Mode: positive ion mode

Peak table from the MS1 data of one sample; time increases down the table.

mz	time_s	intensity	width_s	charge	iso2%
97.992	395	2.0e4	31	-	-
274.656	395	1.3e4	6	2	-
139.018	395	2.9e3	29	-	-
167.012	395	8.4e3	31	-	-
371.769	396	3.1e3	5	-	-
326.379	396	5.3e3	3	1	-
217.104	396	3.8e3	5	-	-
82.015	396	3.4e3	12	-	-
512.306	397	6.8e3	3	2	-
824.533	397	3.0e3	4	1	-
61.008	397	5.9e3	32	-	-
658.473	397	3.2e3	3	-	-
464.703	398	2.4e4	2	-	-
530.358	398	2.2e4	3	1	-
292.300	398	1.4e4	3	1	-
483.287	398	1.4e4	3	2	-
482.234	398	1.2e4	3	-	-
443.248	398	1.0e4	4	-	-
270.609	398	8.5e3	4	-	-
441.210	398	6.7e3	3	1	-
440.409	398	6.4e3	3	1	-
464.814	398	6.3e3	2	-	-
520.233	398	6.0e3	4	1	48
780.511	398	5.3e3	3	-	-
310.309	398	5.1e3	3	1	-
505.317	398	3.8e3	3	2	-
965.557	398	3.0e3	2	-	-
390.276	398	3.0e3	4	-	-
273.667	398	2.4e4	3	2	-
340.357	398	8.3e3	3	-	-
380.347	398	6.2e3	4	1	-
565.255	398	6.2e3	4	1	-
385.377	398	4.8e3	3	1	-
244.146	398	4.6e3	4	-	-
446.303	398	4.2e3	3	-	-
592.326	398	3.7e3	3	-	-
614.447	398	3.2e3	3	1	-
525.312	398	5.8e3	2	2	-
335.642	398	3.2e3	3	-	-
528.340	399	6.4e3	3	-	-
632.317	399	5.5e3	3	1	-
285.674	399	4.2e3	3	2	-
273.159	399	4.0e3	2	-	-
485.279	399	3.9e3	3	2	-
548.609	399	3.4e3	2	-	-
402.389	399	4.2e3	3	1	-
504.256	399	3.1e3	2	-	-
253.633	399	1.2e4	3	-	-
490.286	399	1.1e4	3	1	-
165.990	399	6.7e3	20	-	-
463.211	399	5.1e3	3	-	-
217.104	399	3.7e3	3	-	-
399.767	400	4.1e3	7	-	-
309.279	400	1.9e4	3	1	-
314.341	400	8.2e3	3	1	-
759.564	400	2.9e3	8	-	-
594.307	400	1.4e4	3	1	-
316.632	400	6.8e3	3	1	-
736.480	400	6.7e3	3	1	-
125.086	400	4.5e3	8	-	-
492.344	400	4.4e3	3	-	-
529.331	400	3.2e3	2	2	-
473.265	400	3.1e3	3	-	-
510.585	401	2.3e4	2	-	-
283.661	401	9.5e3	3	-	-
611.296	401	4.4e3	3	-	-
473.259	401	3.2e3	3	-	-
167.549	401	3.1e3	11	-	-
501.229	401	3.6e3	3	-	-
528.306	401	4.3e3	3	-	-
399.773	402	3.9e3	2	-	-
692.456	402	6.5e3	3	1	-
394.351	402	4.3e3	3	1	-
82.018	402	3.1e3	4	-	-
349.295	402	2.5e4	3	-	-
350.325	402	2.1e4	3	1	-
151.096	402	1.0e4	3	-	-
343.224	402	9.2e3	3	1	-
345.195	402	7.5e3	3	1	-
150.100	402	5.6e3	4	-	-
389.220	402	5.3e3	3	-	-
172.111	403	3.8e3	3	2	-
722.502	403	3.1e3	5	-	-
570.353	403	1.8e4	3	-	-
285.674	403	3.0e3	3	2	-
310.308	403	2.9e3	5	-	-
483.289	403	4.1e3	3	2	-
252.643	403	2.9e3	3	-	-
273.667	404	5.3e3	3	-	-
478.388	404	5.0e3	2	1	-
678.474	404	3.9e3	5	1	-
441.210	404	3.6e3	5	-	-
483.282	404	3.5e3	3	2	-
454.323	404	3.2e3	4	-	-
273.663	404	5.9e3	3	-	-
648.429	404	5.8e3	3	1	-
272.656	404	4.4e3	4	-	-
280.653	404	3.2e3	2	-	-
245.635	404	6.7e3	4	-	-
453.316	404	1.5e4	4	-	-
474.295	404	5.2e3	5	-	-
447.215	404	3.4e3	4	-	-
506.358	405	1.9e4	3	1	-
494.361	405	6.6e3	2	-	-
538.343	405	3.5e3	21	-	-
634.449	405	5.0e3	5	1	-
426.357	405	1.4e4	3	-	-
272.933	405	4.1e3	25	-	-
394.364	406	6.1e3	3	1	-
604.404	406	4.9e3	4	1	-
143.996	406	1.0e4	31	-	-
590.424	406	6.2e3	5	1	-
229.139	406	3.8e3	6	-	-
110.009	407	9.2e3	31	-	-
494.319	407	8.3e3	5	-	-
128.019	407	4.6e3	31	-	-
82.015	407	3.3e3	19	-	-
255.945	407	6.5e3	31	-	-
677.336	407	1.2e4	3	1	17
546.397	407	6.2e3	5	1	-
217.107	407	4.7e3	4	-	-
232.927	407	3.4e3	29	-	-
349.273	408	3.3e3	3	-	-
142.977	408	1.7e4	31	-	-
394.269	408	6.2e3	2	1	-
239.966	408	4.9e3	3	-	-
134.117	408	3.5e3	31	-	-
264.640	408	3.0e3	2	-	-
560.381	408	4.4e3	5	1	-
534.390	408	4.0e3	4	1	-
226.157	408	3.0e3	4	-	-
217.104	409	4.7e3	12	-	-
229.142	409	3.9e3	3	-	-
287.662	409	3.9e3	5	-	-
151.036	409	3.6e3	16	-	-
158.028	409	2.0e4	33	-	-
536.370	409	1.9e4	5	-	-
523.231	409	8.7e3	5	1	-
184.003	409	6.9e3	20	-	-
255.942	409	5.8e3	2	-	-
450.281	409	5.3e3	3	-	-
502.373	409	4.2e3	5	1	-
341.265	409	3.2e3	7	-	-
507.266	409	8.4e3	5	-	-
218.151	409	2.8e3	24	-	-
313.273	410	1.1e4	6	1	-
463.299	410	3.9e3	5	-	-
437.192	410	3.0e3	29	-	-
458.344	410	3.0e3	4	-	-
533.387	410	7.9e3	20	-	-
375.250	410	5.7e3	5	1	-
419.275	410	5.4e3	5	1	-
406.267	410	4.1e3	5	-	-
472.398	410	1.0e4	3	1	-
73.532	410	3.3e3	32	-	-
262.123	410	5.2e3	1	-	-
474.294	411	1.3e4	3	1	-
245.635	411	1.3e4	3	2	-
447.216	411	6.2e3	3	-	-
516.351	411	3.7e3	5	-	-
574.387	411	1.4e4	3	1	-
490.259	411	6.8e3	2	-	-
346.272	411	4.1e3	3	1	-
306.670	411	3.7e3	3	2	-
324.290	412	5.3e3	3	1	-
496.369	412	5.2e3	2	-	-
239.969	412	4.1e3	3	-	-
722.516	412	3.4e3	4	-	-
428.745	412	1.3e4	2	-	-
494.357	412	9.0e3	3	-	-
391.282	412	4.0e3	3	1	-
339.293	412	4.1e3	4	-	-
229.139	412	3.5e3	2	-	-
566.275	413	2.8e3	3	-	-
260.641	413	2.3e4	4	2	-
520.271	413	1.2e4	3	1	-
477.226	413	9.1e3	3	-	-
330.243	413	3.7e3	4	-	-
369.123	413	2.9e3	4	-	-
787.605	413	4.5e3	3	1	-
490.330	414	4.9e3	4	-	-
726.558	414	3.5e3	4	-	-
524.603	414	1.3e4	2	-	-
608.319	414	1.2e4	2	1	7
184.072	414	9.2e3	3	-	-
323.639	414	5.2e3	3	2	-
562.325	414	4.8e3	3	1	-
290.669	414	3.9e3	3	2	-
282.676	414	3.9e3	3	-	-
364.254	414	3.5e3	4	-	-
631.329	414	2.9e3	3	-	-
608.324	415	1.2e4	4	1	8
820.594	415	3.0e3	3	1	-
476.372	415	5.2e3	3	1	-
217.107	415	4.9e3	3	-	-
787.595	415	4.4e3	2	-	-
471.244	415	5.1e3	6	-	-
487.217	415	5.1e3	7	-	-
337.272	415	3.3e3	8	-	-
431.253	416	6.3e3	7	-	-
776.571	416	6.2e3	3	-	-
487.209	416	4.7e3	4	1	-
185.115	416	5.4e3	30	-	-
244.110	416	3.4e3	2	-	-
115.963	416	6.8e3	32	-	-
255.942	416	4.9e3	2	-	-
362.242	416	3.0e3	5	-	-
229.142	417	3.8e3	2	-	-
732.545	417	9.9e3	3	1	-
400.378	417	7.9e3	3	1	-
217.104	417	5.7e3	4	-	-
538.343	418	3.3e3	2	1	-
225.911	418	8.4e3	29	-	-
309.203	418	7.9e3	3	-	-
478.328	418	7.1e3	5	1	-
239.966	418	4.4e3	8	-	-
234.040	418	4.2e3	30	-	-
297.239	418	3.6e3	4	1	-
705.588	418	3.6e3	2	-	-
688.517	418	1.5e4	3	1	9
413.270	418	4.3e3	16	1	-
693.472	418	3.8e3	3	-	-
149.081	418	3.6e3	30	-	-
306.669	418	3.2e3	3	2	-
574.386	419	1.5e4	3	1	-
343.286	419	6.3e3	16	2	-
125.085	419	6.2e3	18	-	-
184.002	419	5.7e3	4	-	-
301.076	419	3.9e3	25	-	-
117.959	419	3.0e3	32	-	-
124.959	419	3.0e3	50	-	-
398.761	419	2.9e3	29	-	-
184.985	419	7.2e3	29	-	-
337.104	419	3.7e3	19	-	-
577.519	419	3.3e3	12	-	-
437.196	419	3.4e3	4	-	-
644.492	420	2.0e4	3	1	7
649.448	420	4.7e3	3	1	-
508.338	420	2.9e3	3	-	-
441.186	420	6.8e3	3	1	-
516.350	420	3.1e3	3	-	-
448.288	420	6.7e3	2	-	-
596.368	420	5.4e3	2	-	-
867.543	420	4.6e3	2	-	-
778.534	420	3.5e3	2	-	-
752.522	420	3.3e3	3	-	-
403.234	420	3.0e3	3	-	-
338.345	421	7.6e3	2	-	-
600.467	421	2.2e4	3	1	-
808.579	421	1.8e4	2	1	-
780.545	421	1.8e4	2	1	-
550.385	421	7.8e3	3	1	-
806.560	421	6.7e3	3	-	-
588.257	421	6.3e3	3	-	-
572.366	421	6.2e3	2	-	-
605.423	421	4.8e3	3	1	-
832.579	421	4.8e3	3	1	-
804.549	421	4.2e3	2	-	-
768.579	421	2.9e3	3	-	-
518.254	421	1.8e4	3	1	-
261.650	421	1.2e4	4	-	-
493.810	421	1.1e4	3	2	-
520.771	421	1.0e4	3	1	-
290.140	421	9.8e3	4	-	-
760.929	421	9.5e3	2	2	-
512.281	421	8.7e3	2	1	-
529.253	421	7.7e3	3	-	-
270.144	421	7.4e3	3	-	-
302.615	421	7.3e3	3	-	-
940.527	421	6.4e3	3	1	-
252.649	421	5.5e3	3	2	-
279.612	421	5.3e3	3	-	-
495.237	421	4.2e3	3	-	-
579.270	421	3.7e3	3	-	-
620.194	421	3.6e3	3	-	-
577.246	421	3.0e3	3	-	-
464.531	422	2.2e4	3	-	-
421.270	422	1.6e4	22	1	-
985.608	422	1.5e4	3	1	24
500.242	422	1.2e4	4	-	-
787.603	422	7.2e3	13	-	-
271.980	422	6.3e3	4	-	-
459.218	422	4.7e3	4	-	-
958.538	422	4.5e3	3	-	-
273.166	422	1.7e4	3	-	-
262.156	422	3.6e3	2	-	-
556.442	422	1.7e4	3	1	-
561.397	422	4.5e3	3	-	-
773.963	422	3.1e3	3	2	-
744.581	422	2.9e3	3	-	-
781.948	422	8.3e3	2	2	-
533.306	422	7.8e3	3	2	-
500.799	422	7.5e3	3	-	-
531.308	423	1.7e4	3	2	-
541.292	423	1.1e4	3	2	-
491.793	423	7.2e3	4	2	-
794.990	423	7.2e3	3	2	-
532.808	423	3.6e3	3	-	-
522.556	423	3.5e3	2	-	-
159.947	423	3.4e3	5	-	-
184.073	423	1.8e4	4	-	-
528.908	423	1.2e4	2	-	-
527.601	423	5.3e3	2	-	-
177.958	423	5.1e3	6	-	-
272.656	423	4.9e3	4	-	-
787.002	423	3.7e3	3	1	-
492.292	423	3.4e3	4	-	-
364.255	423	3.0e3	5	-	-
370.365	423	1.8e4	4	1	-
311.164	423	1.1e4	4	2	-
375.218	423	7.9e3	3	3	-
283.661	423	7.7e3	3	2	-
291.646	423	7.5e3	3	-	-
797.033	423	6.2e3	3	2	-
510.767	423	3.8e3	4	2	-
281.968	423	3.8e3	3	-	-
331.622	423	3.0e3	5	-	-
512.414	424	2.5e4	3	1	-
552.330	424	2.2e4	3	2	-
535.859	424	2.1e4	3	2	-
294.188	424	1.8e4	4	2	-
530.376	424	1.4e4	4	-	-
303.192	424	9.6e3	4	2	-
291.650	424	7.9e3	3	-	-
517.373	424	7.5e3	3	1	-
839.522	424	6.7e3	3	2	-
388.204	424	5.2e3	4	2	-
312.161	424	5.1e3	4	2	-
272.659	424	4.9e3	4	-	-
585.831	424	4.3e3	4	2	-
847.513	424	4.0e3	3	2	-
814.012	424	3.9e3	3	2	-
299.655	424	3.8e3	4	-	-
314.029	424	3.6e3	4	-	-
289.647	424	3.4e3	5	-	-
369.888	424	3.0e3	3	-	-
572.301	424	2.9e3	3	2	-
535.355	424	1.9e4	3	1	-
554.333	424	1.4e4	3	2	-
808.025	424	1.4e4	3	2	-
311.160	424	9.5e3	3	2	-
626.301	424	9.0e3	4	-	-
517.367	424	7.3e3	4	1	-
571.305	424	4.3e3	3	2	-
332.129	424	3.8e3	5	-	-
831.528	424	3.7e3	3	-	-
333.624	424	3.4e3	5	2	-
331.628	424	3.0e3	3	-	-
323.638	424	1.7e4	5	2	-
592.345	424	1.1e4	4	1	-
332.626	424	7.9e3	5	2	-
593.811	424	4.0e3	3	-	-
563.824	424	2.9e3	3	-	-
625.312	425	1.6e4	4	-	-
646.276	425	1.5e4	5	1	21
442.389	425	9.4e3	3	1	-
614.336	425	8.0e3	3	1	-
600.402	425	5.3e3	3	-	-
630.302	425	5.3e3	4	-	-
513.419	425	5.2e3	3	-	-
332.134	425	3.7e3	3	-	-
632.943	425	3.1e3	5	2	-
580.288	425	3.0e3	2	-	-
631.328	425	2.3e4	3	1	-
473.345	425	1.7e4	3	1	-
735.419	425	5.6e3	3	1	-
451.361	425	4.9e3	3	-	-
316.151	425	2.9e3	5	-	-
468.389	425	2.3e4	3	1	-
396.383	425	1.3e4	3	1	-
407.335	426	1.1e4	3	-	-
475.280	426	6.4e3	7	1	-
429.318	426	2.5e4	3	1	-
424.362	426	1.0e4	3	1	-
385.291	427	1.8e4	3	1	-
363.311	427	9.4e3	3	-	-
339.288	427	7.5e3	9	-	-
496.339	427	3.8e3	6	-	-
341.265	427	1.2e4	3	1	-
441.297	427	8.9e3	3	1	-
413.272	427	4.2e3	3	-	-
408.359	427	3.2e3	2	-	-
151.035	427	2.8e3	9	-	-
110.008	428	6.8e3	8	-	-
273.646	428	6.8e3	3	-	-
297.240	428	6.4e3	3	1	-
503.248	428	4.0e3	2	-	-
709.491	428	3.0e3	14	-	-
255.945	428	2.9e3	3	-	-
530.321	428	1.2e4	4	1	-
367.322	428	5.2e3	4	1	-
372.274	428	3.6e3	22	-	-
490.325	428	4.7e3	2	1	-
724.529	428	4.3e3	4	-	-
450.291	428	3.8e3	3	-	-
128.019	428	3.3e3	8	-	-
84.960	428	1.1e4	9	-	-
143.997	428	5.3e3	2	-	-
472.363	429	3.4e3	7	-	-
286.681	429	3.2e3	4	-	-
